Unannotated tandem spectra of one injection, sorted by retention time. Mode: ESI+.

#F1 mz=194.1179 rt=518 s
194.1185 , 100
177.0975 , 10
135.0463 , 10
129.9586 , 9
116.9655 , 8
80.9460 , 6

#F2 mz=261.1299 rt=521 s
261.1313 , 100
245.0830 , 12
232.9803 , 8
226.0806 , 10
217.7656 , 7
214.9957 , 7
137.0590 , 6
123.0848 , 7

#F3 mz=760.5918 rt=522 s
758.5710 , 31
757.5597 , 2
756.5594 , 2
738.7802 , 1
723.8928 , 1
721.3702 , 1
718.3550 , 1
555.0489 , 1
548.3757 , 1
496.3431 , 1
478.3479 , 1
470.0103 , 1
410.6756 , 1
406.9452 , 1
245.2048 , 1
236.8913 , 1
186.0780 , 2
185.0787 , 4
184.0736 , 100
161.0164 , 1
124.9997 , 3
86.0956 , 3

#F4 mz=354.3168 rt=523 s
354.3192 , 100
350.1861 , 4
349.3049 , 14
343.8108 , 8
338.0898 , 7
332.3070 , 21
331.3008 , 72
331.2586 , 4
313.2942 , 13
312.7778 , 4
310.9869 , 6
302.2341 , 6
216.9163 , 5
192.0466 , 6
147.0848 , 11
131.0836 , 7
125.0359 , 5
115.0388 , 7
113.0771 , 5
99.0621 , 4
93.0353 , 6
86.1008 , 8

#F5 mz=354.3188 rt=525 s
354.3165 , 100
349.3070 , 13
343.7865 , 10
331.3013 , 63
315.2947 , 12
313.2959 , 23
313.2121 , 11
312.3247 , 17
285.9225 , 14
285.2751 , 14
274.1066 , 10
270.8334 , 15
225.2590 , 9
210.1362 , 11
181.1319 , 11
172.0629 , 15
147.0752 , 13
147.0168 , 12
138.0581 , 12
125.1351 , 11
113.0815 , 12
111.1075 , 12

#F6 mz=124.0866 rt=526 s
124.0869 , 100
115.9656 , 3

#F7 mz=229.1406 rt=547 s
229.1405 , 100
216.1637 , 14
212.2293 , 7
205.9558 , 9
204.9700 , 10
186.9833 , 22
186.9458 , 5
163.9668 , 9
150.9605 , 12
135.9420 , 9
107.9603 , 9

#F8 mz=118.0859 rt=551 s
118.0864 , 100
76.9313 , 5

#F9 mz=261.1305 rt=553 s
261.1342 , 100
259.1114 , 9
227.0581 , 8
221.8894 , 6
204.0780 , 14
194.0092 , 5
145.9675 , 7
108.0808 , 13

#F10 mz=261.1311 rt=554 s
261.1295 , 100
259.1527 , 8
221.1646 , 7
220.9996 , 9
216.9857 , 7
203.1302 , 8
168.0645 , 9

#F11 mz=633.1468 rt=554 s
633.1498 , 100
631.1347 , 8
597.1559 , 7
553.7182 , 10
550.5754 , 8
498.0402 , 7
434.8730 , 8
408.7608 , 6
400.8240 , 7
372.9260 , 11
372.1019 , 11
359.0770 , 9
355.0705 , 9
336.0649 , 7
299.0825 , 7
299.0547 , 7
285.0110 , 8
281.0493 , 8
268.9784 , 8
234.9501 , 10
230.1189 , 9
163.0126 , 9

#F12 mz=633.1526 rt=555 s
633.1523 , 100
631.4280 , 5
630.0084 , 5
625.2740 , 5
589.0019 , 4
554.1524 , 7
519.5437 , 7
505.4010 , 5
499.2883 , 5
460.6595 , 4
387.8907 , 8
384.7859 , 5
377.2109 , 7
372.1190 , 9
356.0884 , 6
355.0575 , 4
299.0551 , 6
288.0070 , 4
226.0412 , 5
207.0334 , 4
191.1100 , 4
90.9775 , 10

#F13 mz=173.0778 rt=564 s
173.0775 , 100
155.9722 , 4
132.9313 , 5
130.9374 , 6

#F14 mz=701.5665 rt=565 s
701.5595 , 23
698.5753 , 3
656.6578 , 3
641.6513 , 3
624.4571 , 2
544.8310 , 2
541.6486 , 2
539.1351 , 2
533.3959 , 2
506.2314 , 2
315.9260 , 2
282.1819 , 3
279.0213 , 3
256.9668 , 2
239.9840 , 2
186.0716 , 3
185.0731 , 4
184.0737 , 100
183.0240 , 2
166.0625 , 3
125.0024 , 6
86.0897 , 2

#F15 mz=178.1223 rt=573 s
178.1237 , 100
136.0794 , 6
135.9261 , 7
119.0506 , 20
92.0556 , 5

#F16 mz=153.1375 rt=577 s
153.1405 , 100
133.9281 , 10
97.0091 , 11
84.0437 , 15

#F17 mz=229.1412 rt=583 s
229.1406 , 100
213.7973 , 4
213.0626 , 7
145.9568 , 6
136.0349 , 8
108.0431 , 12

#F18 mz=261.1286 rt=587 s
244.0718 , 57
237.9937 , 54
236.8963 , 60
233.8831 , 69
229.8573 , 57
228.8962 , 57
220.8873 , 100
173.0897 , 69

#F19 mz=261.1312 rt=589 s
261.1292 , 100
244.8966 , 7
244.0936 , 8
241.8008 , 14
231.9318 , 14
231.1057 , 6
201.0721 , 11
164.8904 , 8
135.0021 , 7
82.9459 , 13

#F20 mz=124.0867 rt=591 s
124.0863 , 100
113.9617 , 1

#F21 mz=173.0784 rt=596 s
173.0772 , 100
131.0641 , 4
130.0567 , 7
92.1006 , 5
92.0491 , 2
91.9060 , 3

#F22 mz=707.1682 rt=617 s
707.1672 , 100
705.2987 , 3
704.4529 , 9
647.0994 , 3
571.9075 , 4
539.4063 , 6
502.4972 , 5
488.6704 , 3
399.0336 , 3
396.9440 , 3
391.1127 , 7
372.0990 , 7
360.0266 , 4
357.0496 , 3
332.9193 , 3
326.7827 , 5
300.0601 , 4
299.0566 , 5
293.1568 , 3
237.0231 , 3
184.0747 , 19
167.0546 , 7

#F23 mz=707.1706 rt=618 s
707.1658 , 100
705.4714 , 9
704.4958 , 5
703.5693 , 8
681.0751 , 7
666.9131 , 5
660.6488 , 6
615.6218 , 5
579.5821 , 5
537.6702 , 6
534.5520 , 6
530.3893 , 6
510.7914 , 10
359.0325 , 5
355.0743 , 9
320.0334 , 5
284.8175 , 8
250.1722 , 7
225.0561 , 8
184.0711 , 9
175.9840 , 6
98.9218 , 7

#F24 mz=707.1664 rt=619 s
707.1722 , 100
705.4796 , 10
691.2714 , 9
663.5602 , 15
605.5894 , 8
564.0139 , 8
537.0435 , 9
435.2517 , 11
433.3071 , 8
419.9918 , 7
371.1070 , 7
367.9016 , 7
363.9222 , 7
358.0510 , 9
344.7685 , 7
307.2103 , 8
303.0226 , 8
301.0554 , 9
299.0634 , 13
286.0103 , 7
254.9902 , 8
184.8797 , 8

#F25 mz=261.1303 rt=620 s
261.1297 , 100
231.9051 , 6
219.0920 , 7
217.0699 , 7
213.1060 , 5
203.1699 , 7
184.8939 , 11
162.9103 , 5
124.9387 , 5
80.9451 , 6

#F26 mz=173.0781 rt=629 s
173.0783 , 100
153.9580 , 5
131.0672 , 4
130.0630 , 11

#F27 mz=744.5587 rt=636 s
744.5508 , 36
742.5878 , 16
742.5010 , 7
739.6810 , 8
677.2245 , 10
643.6807 , 8
606.5533 , 9
605.5411 , 14
604.5446 , 58
603.5312 , 100
337.2408 , 7
317.7074 , 8
306.2864 , 11
288.9273 , 8
282.8266 , 10
278.8080 , 8
267.2761 , 10
263.2417 , 11
205.8351 , 8
203.1830 , 10
184.0745 , 70
151.1448 , 8

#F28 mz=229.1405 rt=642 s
229.1417 , 100
210.1611 , 13
202.1344 , 9
188.1223 , 7
181.9733 , 11
175.1333 , 8
173.8886 , 12
163.9638 , 12
163.0989 , 5
149.0755 , 16
147.0965 , 15
145.9830 , 10
95.0496 , 11

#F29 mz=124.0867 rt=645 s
124.0873 , 100
105.0416 , 1

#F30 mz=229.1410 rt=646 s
229.1409 , 100
211.1233 , 7
200.9732 , 7
189.1065 , 10
188.9812 , 10
184.0382 , 5
163.9621 , 6
163.9404 , 23
152.9734 , 11
148.1095 , 10
148.0877 , 11
121.9740 , 12
108.0418 , 8

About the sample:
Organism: Mus musculus
Instrument: Bruker impact HD (Q-TOF)
Sample: time: embryonic day 15.5
Dataset: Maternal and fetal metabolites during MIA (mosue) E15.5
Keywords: pregnancy, microbiome, fetomaternal, E15.5
Repository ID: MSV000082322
